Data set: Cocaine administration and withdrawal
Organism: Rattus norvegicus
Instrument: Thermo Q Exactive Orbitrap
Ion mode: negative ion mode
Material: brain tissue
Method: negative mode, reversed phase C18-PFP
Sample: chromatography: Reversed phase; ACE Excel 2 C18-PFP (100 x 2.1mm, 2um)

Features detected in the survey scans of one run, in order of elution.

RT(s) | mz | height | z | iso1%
129 | 602.2 | 6.5e3 | - | -
129 | 666.3 | 6.2e3 | - | -
129 | 819.1 | 6.2e3 | - | -
129 | 335.3 | 6.1e3 | - | -
129 | 276.1 | 5.9e3 | - | -
130 | 434.3 | 2.8e4 | 1 | 22
130 | 638.3 | 2.7e4 | - | -
130 | 639.3 | 1.9e4 | - | -
130 | 705.9 | 1.8e4 | 1 | 70
130 | 231.2 | 1.7e4 | - | -
130 | 548.2 | 1.5e4 | - | -
130 | 640.2 | 1.4e4 | - | -
130 | 583.3 | 1.2e4 | - | -
130 | 350.2 | 1.1e4 | - | -
130 | 641.3 | 1.1e4 | - | -
130 | 438.4 | 1.0e4 | - | -
130 | 696.5 | 8.8e3 | 1 | 61
130 | 314.2 | 8.6e3 | - | -
130 | 611.1 | 8.1e3 | - | -
130 | 351.2 | 8.0e3 | - | -
130 | 315.2 | 8.0e3 | - | -
130 | 312.3 | 6.8e3 | - | -
130 | 433.2 | 6.7e3 | - | -
130 | 769.4 | 6.4e3 | - | -
130 | 286.2 | 6.4e3 | - | -
130 | 869.2 | 6.1e3 | - | -
130 | 886.7 | 6.0e3 | - | -
130 | 870.5 | 5.9e3 | - | -
130 | 671.2 | 5.8e3 | - | -
130 | 719.2 | 5.7e3 | - | -
130 | 473.2 | 2.8e4 | - | -
130 | 340.1 | 2.7e4 | 1 | 21
130 | 349.2 | 2.4e4 | - | -
130 | 374.1 | 1.9e4 | 1 | 14
130 | 706.1 | 1.5e4 | - | -
130 | 570.1 | 1.5e4 | - | -
130 | 655.3 | 1.3e4 | - | -
130 | 495.3 | 1.3e4 | 1 | 41
130 | 559.2 | 1.3e4 | - | -
130 | 302.2 | 1.2e4 | - | -
